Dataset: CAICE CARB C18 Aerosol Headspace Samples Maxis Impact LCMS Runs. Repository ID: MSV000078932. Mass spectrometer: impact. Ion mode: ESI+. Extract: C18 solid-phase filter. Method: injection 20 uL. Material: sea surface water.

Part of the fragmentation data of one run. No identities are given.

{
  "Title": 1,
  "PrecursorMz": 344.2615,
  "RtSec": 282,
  "moz": [328.249, 327.245, 326.256, 300.252, 299.250, 253.180, 153.159, 137.144, 132.068, 119.057],
  "rel_int": [195, 1000, 44, 60, 157, 41, 42, 52, 65, 41]
}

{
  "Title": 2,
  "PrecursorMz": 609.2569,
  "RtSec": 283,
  "moz": [592.262, 591.259, 548.202, 512.181, 317.160, 316.156, 292.164, 291.161, 290.154, 247.102],
  "rel_int": [144, 494, 192, 110, 338, 1000, 172, 828, 330, 192]
}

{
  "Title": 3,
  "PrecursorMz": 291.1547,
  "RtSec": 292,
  "moz": [275.136, 274.134, 250.105, 249.110, 248.108, 247.100, 246.097, 221.082, 184.088, 173.111],
  "rel_int": [197, 207, 142, 152, 1000, 250, 126, 150, 120, 124]
}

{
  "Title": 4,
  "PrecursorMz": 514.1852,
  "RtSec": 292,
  "moz": [512.187, 497.175, 480.188, 314.923, 305.133, 304.128, 303.126, 212.082, 211.076, 131.111],
  "rel_int": [247, 199, 202, 192, 238, 960, 1000, 563, 414, 196]
}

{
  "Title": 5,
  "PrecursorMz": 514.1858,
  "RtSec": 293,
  "moz": [486.203, 484.197, 418.117, 305.133, 304.131, 303.123, 289.105, 277.096, 211.079, 183.083],
  "rel_int": [323, 187, 477, 267, 1000, 937, 267, 200, 714, 263]
}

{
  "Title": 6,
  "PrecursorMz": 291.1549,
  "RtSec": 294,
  "moz": [289.141, 284.138, 274.131, 262.127, 249.107, 248.106, 247.097, 246.080, 234.091, 159.093],
  "rel_int": [158, 155, 296, 213, 198, 1000, 281, 148, 150, 170]
}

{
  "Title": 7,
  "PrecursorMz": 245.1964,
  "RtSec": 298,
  "moz": [210.939, 188.130, 188.051, 187.120, 146.087, 145.077, 132.067, 119.062, 118.051, 94.870],
  "rel_int": [290, 272, 272, 308, 444, 1000, 686, 314, 284, 385]
}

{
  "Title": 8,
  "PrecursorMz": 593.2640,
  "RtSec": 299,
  "moz": [577.252, 576.249, 550.221, 383.187, 305.138, 304.129, 303.125, 290.153, 289.146, 247.100],
  "rel_int": [105, 152, 205, 152, 136, 199, 1000, 290, 104, 294]
}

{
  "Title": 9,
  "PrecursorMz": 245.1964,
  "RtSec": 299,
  "moz": [215.150, 188.092, 159.091, 148.999, 145.143, 145.076, 137.823, 133.076, 132.068, 98.977],
  "rel_int": [222, 230, 365, 274, 217, 591, 257, 226, 1000, 217]
}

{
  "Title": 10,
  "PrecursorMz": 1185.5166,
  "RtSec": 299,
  "moz": [616.281, 596.273, 595.284, 594.280, 593.274, 592.263, 517.100, 305.673, 105.002],
  "rel_int": [33, 43, 117, 592, 1000, 41, 36, 35, 32]
}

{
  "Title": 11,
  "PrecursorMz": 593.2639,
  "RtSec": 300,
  "moz": [576.252, 551.225, 550.221, 383.187, 305.139, 304.130, 303.125, 290.152, 289.146, 247.099],
  "rel_int": [165, 117, 233, 169, 120, 294, 1000, 318, 126, 333]
}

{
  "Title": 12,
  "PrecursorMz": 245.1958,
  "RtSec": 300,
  "moz": [226.182, 180.178, 146.081, 145.077, 142.945, 133.075, 132.067, 131.062, 119.062, 111.078],
  "rel_int": [381, 381, 564, 754, 381, 587, 1000, 468, 365, 349]
}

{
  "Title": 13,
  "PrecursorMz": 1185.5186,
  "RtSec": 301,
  "moz": [1053.520, 1044.490, 1020.967, 619.188, 616.254, 615.248, 595.275, 594.282, 593.279, 560.061],
  "rel_int": [71, 72, 71, 78, 70, 115, 191, 294, 1000, 72]
}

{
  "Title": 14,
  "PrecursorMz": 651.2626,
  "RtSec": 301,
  "moz": [624.028, 623.027, 622.029, 592.276, 591.255, 551.233, 459.252, 458.205, 280.929, 128.947],
  "rel_int": [191, 344, 1000, 168, 269, 188, 171, 156, 145, 150]
}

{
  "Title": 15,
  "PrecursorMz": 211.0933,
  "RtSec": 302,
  "moz": [198.111, 194.070, 193.055, 184.088, 183.075, 170.073, 168.072, 143.057, 142.052, 130.034],
  "rel_int": [442, 1000, 380, 620, 354, 496, 407, 425, 478, 425]
}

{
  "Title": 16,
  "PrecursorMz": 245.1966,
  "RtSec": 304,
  "moz": [187.125, 173.101, 161.110, 159.092, 146.083, 145.076, 133.071, 132.068, 131.060, 119.062],
  "rel_int": [74, 35, 35, 84, 155, 657, 142, 1000, 133, 62]
}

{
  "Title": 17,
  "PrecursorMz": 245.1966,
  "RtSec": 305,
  "moz": [187.125, 159.090, 147.087, 146.083, 145.076, 133.071, 132.069, 131.060, 119.058],
  "rel_int": [42, 38, 36, 85, 670, 79, 1000, 100, 41]
}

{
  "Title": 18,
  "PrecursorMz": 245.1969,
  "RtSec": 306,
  "moz": [218.118, 161.109, 146.085, 145.076, 133.071, 132.068, 131.059, 130.938, 119.059, 78.892],
  "rel_int": [54, 89, 193, 754, 179, 1000, 173, 64, 177, 53]
}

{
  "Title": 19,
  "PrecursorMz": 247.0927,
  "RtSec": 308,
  "moz": [245.203, 226.850, 220.093, 167.923, 163.976, 145.074, 132.068, 130.039, 129.046, 119.059],
  "rel_int": [1000, 162, 171, 160, 154, 201, 391, 284, 837, 372]
}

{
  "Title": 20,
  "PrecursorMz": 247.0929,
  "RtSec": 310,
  "moz": [245.201, 164.937, 156.052, 145.077, 132.066, 130.042, 129.042, 120.065, 119.060, 107.064],
  "rel_int": [1000, 208, 195, 216, 343, 407, 525, 246, 580, 254]
}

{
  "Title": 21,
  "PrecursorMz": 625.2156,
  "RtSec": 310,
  "moz": [623.206, 623.031, 622.029, 580.218, 553.203, 552.208, 541.005, 540.006, 455.990, 303.124],
  "rel_int": [226, 461, 1000, 105, 102, 167, 96, 130, 93, 91]
}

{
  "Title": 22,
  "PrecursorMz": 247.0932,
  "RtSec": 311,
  "moz": [245.203, 201.050, 156.978, 132.078, 132.063, 130.041, 129.043, 120.066, 119.060, 47.952],
  "rel_int": [934, 188, 225, 203, 288, 369, 867, 185, 1000, 188]
}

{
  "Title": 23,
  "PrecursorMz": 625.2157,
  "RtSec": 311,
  "moz": [623.216, 623.035, 622.030, 580.206, 558.023, 552.199, 541.008, 540.003, 475.999, 303.127],
  "rel_int": [77, 369, 1000, 111, 65, 128, 85, 138, 71, 94]
}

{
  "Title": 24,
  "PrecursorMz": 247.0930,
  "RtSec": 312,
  "moz": [245.200, 159.093, 147.062, 146.086, 132.068, 131.057, 129.043, 120.061, 119.059, 102.968],
  "rel_int": [301, 182, 188, 152, 374, 185, 1000, 292, 273, 192]
}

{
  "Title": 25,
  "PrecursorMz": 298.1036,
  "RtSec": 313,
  "moz": [296.132, 268.876, 200.988, 199.016, 198.993, 179.112, 170.025, 136.001, 131.063, 111.883],
  "rel_int": [589, 548, 479, 685, 1000, 753, 877, 493, 794, 520]
}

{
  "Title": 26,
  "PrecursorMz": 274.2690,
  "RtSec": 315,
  "moz": [258.147, 256.270, 230.243, 191.968, 174.073, 133.079, 114.947, 106.085, 102.089, 88.072],
  "rel_int": [222, 1000, 376, 209, 209, 244, 205, 628, 222, 239]
}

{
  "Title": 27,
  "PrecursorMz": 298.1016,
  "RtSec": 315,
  "moz": [281.076, 279.269, 271.100, 267.154, 225.223, 208.985, 199.997, 199.000, 180.980, 153.041],
  "rel_int": [529, 553, 1000, 529, 529, 541, 541, 577, 518, 541]
}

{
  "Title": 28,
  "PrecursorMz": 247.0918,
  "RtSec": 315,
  "moz": [245.210, 229.171, 185.099, 147.059, 135.059, 133.069, 132.069, 131.070, 129.041, 119.062],
  "rel_int": [986, 345, 374, 345, 338, 338, 928, 403, 1000, 748]
}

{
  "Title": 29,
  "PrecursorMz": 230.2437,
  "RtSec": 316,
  "moz": [212.239, 188.136, 175.090, 145.082, 142.957, 140.080, 135.098, 130.972, 120.062, 115.902],
  "rel_int": [1000, 378, 402, 409, 386, 402, 362, 425, 417, 354]
}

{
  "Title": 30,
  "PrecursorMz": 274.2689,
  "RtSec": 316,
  "moz": [259.090, 257.268, 256.267, 212.237, 182.078, 150.840, 124.136, 119.071, 109.102, 106.084],
  "rel_int": [383, 433, 1000, 450, 383, 417, 383, 475, 367, 867]
}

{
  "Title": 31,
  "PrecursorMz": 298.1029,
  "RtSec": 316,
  "moz": [281.073, 278.266, 272.108, 271.100, 244.088, 226.835, 200.995, 198.994, 189.168, 102.958],
  "rel_int": [431, 459, 523, 1000, 376, 440, 771, 450, 376, 404]
}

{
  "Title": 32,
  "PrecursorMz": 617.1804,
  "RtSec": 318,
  "moz": [540.002, 529.647, 477.996, 456.006, 393.965, 331.954, 324.230, 320.091, 287.210, 267.948],
  "rel_int": [1000, 208, 321, 205, 229, 232, 249, 703, 212, 218]
}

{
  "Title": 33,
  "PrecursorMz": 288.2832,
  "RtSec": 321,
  "moz": [275.143, 274.138, 248.107, 247.097, 242.245, 242.059, 235.102, 234.094, 209.926, 122.101],
  "rel_int": [285, 285, 804, 230, 1000, 196, 341, 242, 166, 169]
}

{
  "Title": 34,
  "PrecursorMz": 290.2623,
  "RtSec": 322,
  "moz": [290.267, 274.132, 271.098, 249.106, 248.104, 247.098, 246.105, 243.249, 242.250, 118.085],
  "rel_int": [391, 158, 119, 394, 544, 214, 130, 231, 1000, 142]
}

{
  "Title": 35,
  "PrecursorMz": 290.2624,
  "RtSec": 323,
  "moz": [274.136, 272.250, 271.301, 262.120, 248.107, 247.101, 242.253, 235.097, 131.056, 118.087],
  "rel_int": [274, 224, 227, 383, 910, 762, 1000, 332, 217, 520]
}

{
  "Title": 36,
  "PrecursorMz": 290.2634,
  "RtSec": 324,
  "moz": [274.133, 272.098, 249.105, 248.105, 247.098, 243.240, 242.247, 223.092, 145.076, 118.096],
  "rel_int": [213, 147, 285, 1000, 389, 167, 542, 147, 161, 173]
}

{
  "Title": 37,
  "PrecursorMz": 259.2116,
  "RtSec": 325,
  "moz": [225.044, 207.029, 159.094, 146.087, 145.077, 133.068, 132.067, 131.059, 98.976, 89.888],
  "rel_int": [190, 299, 180, 228, 608, 268, 1000, 241, 251, 139]
}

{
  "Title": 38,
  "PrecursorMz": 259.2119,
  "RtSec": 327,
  "moz": [225.051, 215.147, 207.030, 159.091, 146.080, 145.077, 133.071, 132.068, 104.073, 98.976],
  "rel_int": [252, 214, 207, 224, 239, 771, 149, 1000, 149, 292]
}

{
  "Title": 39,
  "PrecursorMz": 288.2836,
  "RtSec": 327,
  "moz": [271.196, 248.106, 247.101, 221.085, 221.003, 195.139, 187.131, 146.089, 107.084, 106.087],
  "rel_int": [201, 1000, 304, 212, 172, 227, 190, 179, 183, 187]
}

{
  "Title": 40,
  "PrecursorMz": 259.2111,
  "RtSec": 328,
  "moz": [246.102, 174.115, 159.092, 145.080, 133.070, 132.068, 130.901, 119.057, 107.979, 98.975],
  "rel_int": [211, 166, 194, 500, 166, 1000, 173, 261, 158, 264]
}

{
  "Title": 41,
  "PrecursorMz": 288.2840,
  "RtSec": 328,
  "moz": [259.107, 249.116, 248.105, 247.097, 233.083, 222.110, 177.983, 149.967, 116.080, 106.084],
  "rel_int": [180, 202, 1000, 474, 217, 338, 184, 195, 180, 283]
}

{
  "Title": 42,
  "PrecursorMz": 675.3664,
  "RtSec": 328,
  "moz": [535.820, 506.312, 444.903, 415.234, 287.254, 278.140, 243.151, 189.112, 133.087, 99.025],
  "rel_int": [817, 1000, 845, 803, 803, 760, 859, 760, 718, 732]
}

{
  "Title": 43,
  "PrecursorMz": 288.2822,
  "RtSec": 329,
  "moz": [274.138, 272.113, 248.106, 247.096, 246.104, 242.248, 234.092, 233.078, 196.103, 157.075],
  "rel_int": [357, 226, 782, 349, 177, 177, 1000, 266, 185, 247]
}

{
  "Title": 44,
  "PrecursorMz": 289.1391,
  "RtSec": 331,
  "moz": [272.121, 260.105, 249.105, 248.104, 247.101, 235.095, 234.091, 233.083, 221.084, 194.072],
  "rel_int": [47, 59, 77, 192, 327, 194, 1000, 193, 73, 48]
}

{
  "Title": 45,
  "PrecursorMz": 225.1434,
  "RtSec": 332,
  "moz": [210.125, 195.104, 181.154, 177.095, 168.086, 149.096, 139.112, 137.133, 133.058, 121.102],
  "rel_int": [1000, 993, 353, 843, 333, 640, 353, 346, 333, 712]
}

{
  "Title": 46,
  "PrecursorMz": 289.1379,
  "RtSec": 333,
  "moz": [249.113, 249.106, 248.107, 247.097, 235.103, 234.090, 233.081, 221.079, 194.073, 150.918],
  "rel_int": [205, 254, 679, 495, 404, 1000, 208, 202, 190, 184]
}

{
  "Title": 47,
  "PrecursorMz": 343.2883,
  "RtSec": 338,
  "moz": [341.271, 323.132, 241.235, 240.233, 227.203, 183.179, 128.109, 121.060, 109.098, 95.085],
  "rel_int": [47, 45, 254, 1000, 45, 133, 54, 47, 47, 43]
}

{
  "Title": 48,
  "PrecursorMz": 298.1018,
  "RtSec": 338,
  "moz": [271.095, 229.150, 219.182, 209.995, 198.992, 173.144, 172.142, 171.146, 159.118, 150.164],
  "rel_int": [722, 454, 454, 526, 1000, 980, 897, 577, 485, 485]
}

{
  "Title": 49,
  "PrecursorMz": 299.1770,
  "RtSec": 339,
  "moz": [285.195, 281.088, 272.099, 271.093, 208.993, 198.992, 193.158, 168.055, 156.055, 120.045],
  "rel_int": [547, 821, 526, 821, 978, 1000, 642, 495, 547, 684]
}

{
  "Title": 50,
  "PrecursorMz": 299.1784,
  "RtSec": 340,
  "moz": [271.100, 261.185, 211.005, 198.992, 195.917, 187.071, 161.111, 154.044, 135.010, 102.948],
  "rel_int": [542, 238, 238, 1000, 224, 238, 257, 238, 220, 266]
}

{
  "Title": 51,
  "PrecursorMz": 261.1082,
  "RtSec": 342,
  "moz": [225.146, 173.124, 158.945, 152.972, 144.063, 143.061, 116.989, 116.052, 100.966, 98.974],
  "rel_int": [121, 140, 142, 142, 287, 1000, 290, 140, 124, 371]
}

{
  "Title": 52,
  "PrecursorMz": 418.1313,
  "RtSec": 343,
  "moz": [403.151, 403.123, 402.121, 401.116, 375.128, 374.125, 373.119, 300.089, 294.283, 231.180],
  "rel_int": [35, 48, 162, 525, 61, 234, 1000, 47, 34, 33]
}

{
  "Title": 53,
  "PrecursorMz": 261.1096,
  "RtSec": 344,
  "moz": [261.112, 259.096, 193.238, 166.050, 144.066, 143.060, 131.088, 116.985, 104.986, 98.977],
  "rel_int": [1000, 153, 156, 124, 140, 545, 156, 122, 132, 249]
}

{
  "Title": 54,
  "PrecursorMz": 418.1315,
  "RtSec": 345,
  "moz": [402.121, 401.113, 375.129, 374.123, 373.118, 371.283, 300.089, 186.992, 184.888, 104.992],
  "rel_int": [174, 648, 178, 468, 1000, 47, 76, 48, 48, 47]
}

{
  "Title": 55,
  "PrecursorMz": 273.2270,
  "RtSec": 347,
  "moz": [245.083, 244.174, 175.125, 159.095, 146.087, 145.076, 132.955, 132.066, 131.061, 111.082],
  "rel_int": [150, 167, 136, 333, 257, 945, 133, 1000, 221, 145]
}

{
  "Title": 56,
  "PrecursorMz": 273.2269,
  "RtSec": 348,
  "moz": [243.159, 211.959, 187.122, 159.095, 147.085, 146.084, 145.074, 133.067, 132.068, 130.079],
  "rel_int": [141, 161, 243, 144, 152, 444, 534, 288, 1000, 141]
}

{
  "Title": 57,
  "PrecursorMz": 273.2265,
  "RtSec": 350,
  "moz": [271.222, 246.117, 232.027, 215.159, 153.817, 146.083, 145.077, 133.070, 132.067, 131.061],
  "rel_int": [322, 308, 315, 397, 301, 692, 349, 575, 1000, 315]
}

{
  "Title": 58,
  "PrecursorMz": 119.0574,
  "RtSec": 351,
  "moz": [119.059, 93.050, 92.049],
  "rel_int": [1000, 92, 133]
}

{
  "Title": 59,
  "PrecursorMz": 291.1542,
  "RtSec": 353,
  "moz": [273.076, 263.127, 249.113, 248.105, 242.242, 232.106, 167.915, 128.949, 128.895, 120.852],
  "rel_int": [154, 271, 154, 1000, 148, 166, 154, 166, 163, 206]
}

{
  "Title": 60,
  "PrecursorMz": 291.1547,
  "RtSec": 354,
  "moz": [274.133, 249.113, 248.243, 248.108, 247.097, 234.086, 233.193, 220.084, 217.161, 165.070],
  "rel_int": [216, 307, 288, 1000, 307, 375, 311, 216, 348, 231]
}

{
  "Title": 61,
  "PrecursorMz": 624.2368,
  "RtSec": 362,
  "moz": [622.027, 605.238, 558.017, 540.010, 477.988, 475.988, 455.985, 393.974, 331.956, 305.139],
  "rel_int": [1000, 54, 83, 165, 90, 33, 38, 50, 43, 62]
}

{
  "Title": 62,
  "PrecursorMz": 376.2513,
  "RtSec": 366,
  "moz": [303.193, 302.187, 293.182, 292.200, 275.176, 256.976, 219.116, 218.125, 209.129, 208.145],
  "rel_int": [264, 623, 748, 566, 1000, 198, 217, 239, 626, 390]
}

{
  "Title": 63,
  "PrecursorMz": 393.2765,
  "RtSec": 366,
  "moz": [378.268, 377.263, 376.261, 303.189, 302.188, 293.187, 292.203, 275.176, 209.129],
  "rel_int": [67, 345, 1000, 46, 149, 80, 103, 41, 66]
}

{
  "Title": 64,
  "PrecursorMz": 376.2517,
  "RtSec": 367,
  "moz": [358.241, 303.201, 302.187, 293.191, 292.200, 275.177, 218.130, 209.129, 128.954, 126.054],
  "rel_int": [289, 219, 1000, 382, 694, 469, 329, 688, 230, 197]
}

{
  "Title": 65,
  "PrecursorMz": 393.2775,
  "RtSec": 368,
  "moz": [378.265, 377.263, 376.261, 303.190, 302.188, 293.188, 292.203, 275.175, 209.132],
  "rel_int": [48, 255, 1000, 30, 168, 81, 107, 46, 59]
}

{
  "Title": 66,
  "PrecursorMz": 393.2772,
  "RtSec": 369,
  "moz": [378.264, 377.263, 376.259, 358.248, 302.187, 294.185, 293.191, 292.199, 210.120, 209.132],
  "rel_int": [104, 273, 1000, 69, 236, 62, 76, 144, 61, 88]
}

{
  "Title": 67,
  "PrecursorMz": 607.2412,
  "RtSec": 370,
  "moz": [605.239, 581.249, 580.245, 564.199, 512.180, 511.171, 383.188, 305.141, 304.130, 303.125],
  "rel_int": [211, 392, 742, 171, 106, 95, 110, 127, 320, 1000]
}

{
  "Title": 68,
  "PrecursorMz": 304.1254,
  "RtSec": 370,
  "moz": [289.108, 288.103, 287.110, 277.112, 276.104, 263.094, 262.086, 252.100, 250.086, 249.076],
  "rel_int": [335, 368, 290, 231, 340, 425, 240, 288, 1000, 361]
}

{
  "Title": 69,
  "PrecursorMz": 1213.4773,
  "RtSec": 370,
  "moz": [609.258, 608.258, 607.256, 606.239, 605.244, 580.252, 511.175, 303.121],
  "rel_int": [119, 358, 1000, 40, 99, 48, 47, 41]
}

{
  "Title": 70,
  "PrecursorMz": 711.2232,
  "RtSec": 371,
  "moz": [671.163, 670.173, 669.172, 651.222, 630.240, 629.241, 628.252, 608.162, 404.168, 326.113],
  "rel_int": [200, 186, 319, 342, 485, 1000, 186, 245, 240, 871]
}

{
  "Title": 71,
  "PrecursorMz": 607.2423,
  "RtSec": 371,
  "moz": [605.241, 582.252, 581.248, 580.247, 564.202, 511.175, 382.178, 305.140, 304.131, 303.126],
  "rel_int": [234, 85, 372, 1000, 180, 124, 83, 154, 369, 994]
}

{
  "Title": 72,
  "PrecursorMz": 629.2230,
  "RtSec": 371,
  "moz": [587.164, 586.192, 586.181, 545.145, 405.166, 404.161, 403.157, 327.116, 326.114, 303.126],
  "rel_int": [103, 102, 133, 71, 188, 204, 72, 386, 1000, 84]
}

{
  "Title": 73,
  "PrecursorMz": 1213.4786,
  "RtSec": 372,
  "moz": [629.232, 609.261, 608.255, 607.257, 606.247, 605.248, 580.252, 511.186, 304.138, 303.124],
  "rel_int": [53, 115, 385, 1000, 62, 79, 54, 42, 35, 77]
}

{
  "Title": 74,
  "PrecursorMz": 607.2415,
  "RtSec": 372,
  "moz": [605.239, 582.253, 581.250, 580.243, 564.201, 511.175, 383.181, 305.137, 304.132, 303.125],
  "rel_int": [268, 76, 308, 960, 135, 79, 62, 122, 335, 1000]
}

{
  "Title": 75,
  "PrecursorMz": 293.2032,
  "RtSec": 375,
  "moz": [291.162, 265.247, 249.109, 248.106, 247.098, 222.115, 199.104, 174.974, 171.881, 160.140],
  "rel_int": [1000, 88, 94, 648, 170, 80, 76, 88, 78, 89]
}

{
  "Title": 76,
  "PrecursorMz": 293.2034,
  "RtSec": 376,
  "moz": [293.206, 291.162, 274.143, 274.121, 249.103, 248.108, 235.108, 206.955, 168.073, 94.072],
  "rel_int": [521, 1000, 140, 138, 101, 265, 97, 87, 85, 89]
}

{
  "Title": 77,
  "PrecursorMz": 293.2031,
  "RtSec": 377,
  "moz": [291.161, 261.115, 249.109, 248.104, 247.095, 231.083, 192.934, 171.134, 159.095, 142.876],
  "rel_int": [1000, 96, 127, 313, 161, 102, 98, 98, 108, 108]
}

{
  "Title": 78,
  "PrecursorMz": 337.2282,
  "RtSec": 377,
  "moz": [299.929, 256.970, 242.880, 212.150, 190.119, 186.989, 181.095, 130.938, 129.053, 127.033],
  "rel_int": [672, 984, 859, 750, 703, 656, 719, 641, 812, 1000]
}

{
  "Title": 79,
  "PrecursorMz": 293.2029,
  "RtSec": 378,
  "moz": [291.161, 274.132, 249.115, 248.148, 248.105, 235.097, 232.082, 177.092, 134.019, 61.021],
  "rel_int": [1000, 194, 207, 163, 475, 179, 140, 143, 135, 138]
}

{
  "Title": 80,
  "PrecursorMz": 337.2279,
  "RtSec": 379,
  "moz": [324.857, 320.225, 318.821, 276.293, 274.976, 137.133, 129.055, 127.039, 113.879, 109.096],
  "rel_int": [216, 212, 203, 280, 309, 229, 242, 1000, 203, 208]
}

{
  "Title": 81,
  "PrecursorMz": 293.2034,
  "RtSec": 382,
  "moz": [293.204, 291.162, 274.139, 249.111, 248.106, 247.097, 236.099, 212.997, 185.936, 168.924],
  "rel_int": [103, 1000, 78, 113, 418, 214, 99, 78, 78, 118]
}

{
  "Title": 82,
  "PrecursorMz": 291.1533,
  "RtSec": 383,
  "moz": [289.147, 249.112, 248.105, 247.106, 235.104, 232.094, 210.093, 192.087, 187.079, 170.085],
  "rel_int": [204, 398, 1000, 325, 449, 190, 182, 190, 186, 190]
}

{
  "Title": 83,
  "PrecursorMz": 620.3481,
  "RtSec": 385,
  "moz": [567.328, 558.019, 540.003, 477.991, 455.984, 415.225, 413.970, 393.974, 371.977, 247.940],
  "rel_int": [197, 392, 1000, 407, 276, 183, 317, 320, 189, 187]
}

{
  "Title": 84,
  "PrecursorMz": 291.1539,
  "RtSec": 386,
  "moz": [275.141, 248.106, 247.106, 236.103, 232.998, 223.086, 222.116, 191.982, 167.923, 79.049],
  "rel_int": [493, 1000, 887, 472, 373, 352, 564, 345, 437, 345]
}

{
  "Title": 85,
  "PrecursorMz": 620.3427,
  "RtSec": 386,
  "moz": [558.017, 540.008, 477.992, 475.995, 455.984, 415.969, 415.222, 413.982, 393.968, 331.960],
  "rel_int": [430, 1000, 417, 583, 259, 317, 255, 309, 285, 315]
}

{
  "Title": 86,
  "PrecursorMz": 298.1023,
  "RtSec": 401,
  "moz": [271.095, 223.032, 216.927, 214.993, 208.993, 198.990, 145.100, 143.100, 141.142, 115.052],
  "rel_int": [939, 642, 593, 568, 1000, 889, 544, 617, 642, 593]
}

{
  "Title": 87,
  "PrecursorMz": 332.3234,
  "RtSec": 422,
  "moz": [274.109, 259.170, 242.285, 241.271, 240.269, 207.029, 179.109, 149.062, 141.089, 91.051],
  "rel_int": [233, 229, 192, 184, 1000, 184, 184, 208, 188, 200]
}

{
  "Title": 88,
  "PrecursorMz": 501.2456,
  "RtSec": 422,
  "moz": [471.198, 460.075, 420.990, 416.254, 308.282, 276.075, 224.073, 186.991, 159.128, 128.949],
  "rel_int": [380, 388, 434, 372, 357, 426, 434, 1000, 349, 349]
}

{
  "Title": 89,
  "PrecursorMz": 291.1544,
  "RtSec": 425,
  "moz": [275.136, 264.143, 249.112, 248.106, 235.103, 221.120, 206.966, 161.128, 149.092, 145.064],
  "rel_int": [280, 183, 209, 1000, 220, 190, 168, 164, 186, 175]
}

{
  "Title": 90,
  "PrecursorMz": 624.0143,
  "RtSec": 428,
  "moz": [622.029, 540.006, 477.994, 475.996, 455.982, 415.968],
  "rel_int": [1000, 133, 75, 33, 45, 39]
}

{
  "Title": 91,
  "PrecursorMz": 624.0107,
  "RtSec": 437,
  "moz": [622.028, 558.019, 540.007, 477.989, 475.997, 455.991, 416.964, 413.971, 287.952, 274.933],
  "rel_int": [1000, 53, 179, 37, 39, 60, 37, 53, 36, 37]
}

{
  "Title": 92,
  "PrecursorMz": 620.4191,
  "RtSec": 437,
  "moz": [558.019, 540.009, 477.988, 475.991, 455.983, 393.964, 351.962, 333.950, 290.935, 133.087],
  "rel_int": [398, 1000, 600, 179, 200, 200, 202, 207, 223, 221]
}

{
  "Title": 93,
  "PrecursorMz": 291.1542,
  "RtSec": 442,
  "moz": [249.110, 248.108, 247.099, 235.096, 222.086, 211.103, 209.095, 208.077, 190.997, 142.952],
  "rel_int": [209, 1000, 276, 214, 145, 139, 145, 131, 164, 142]
}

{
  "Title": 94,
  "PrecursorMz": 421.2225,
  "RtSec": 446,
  "moz": [338.949, 322.157, 321.142, 274.968, 273.083, 256.963, 221.059, 204.047, 203.049, 146.982],
  "rel_int": [177, 217, 1000, 139, 141, 158, 541, 141, 258, 478]
}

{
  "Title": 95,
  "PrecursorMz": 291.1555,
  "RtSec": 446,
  "moz": [274.137, 249.105, 248.108, 247.099, 246.106, 230.063, 195.078, 179.924, 161.092, 123.081],
  "rel_int": [382, 764, 1000, 1000, 368, 368, 382, 326, 799, 333]
}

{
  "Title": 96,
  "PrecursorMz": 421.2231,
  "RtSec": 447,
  "moz": [322.143, 321.144, 292.979, 287.093, 241.182, 221.056, 186.999, 184.893, 146.982, 104.993],
  "rel_int": [136, 1000, 154, 136, 262, 434, 219, 151, 675, 234]
}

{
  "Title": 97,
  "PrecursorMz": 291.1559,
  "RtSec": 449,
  "moz": [289.134, 248.159, 248.107, 247.094, 209.932, 202.092, 149.019, 128.965, 121.029, 81.081],
  "rel_int": [218, 205, 1000, 500, 226, 205, 209, 226, 333, 214]
}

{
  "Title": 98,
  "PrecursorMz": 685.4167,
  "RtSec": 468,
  "moz": [609.384, 553.350, 497.266, 346.977, 292.003, 269.005, 228.983, 187.999, 172.976, 128.955],
  "rel_int": [796, 1000, 633, 531, 531, 521, 531, 684, 541, 572]
}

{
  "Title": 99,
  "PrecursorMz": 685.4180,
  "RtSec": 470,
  "moz": [652.538, 604.952, 553.335, 497.272, 456.972, 439.191, 396.881, 333.048, 292.958, 140.966],
  "rel_int": [659, 582, 879, 769, 626, 571, 714, 593, 1000, 637]
}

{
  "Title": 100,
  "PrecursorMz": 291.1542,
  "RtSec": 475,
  "moz": [289.165, 274.134, 273.178, 271.128, 263.114, 249.125, 248.110, 235.103, 196.086, 128.948],
  "rel_int": [183, 478, 175, 220, 190, 250, 1000, 198, 198, 187]
}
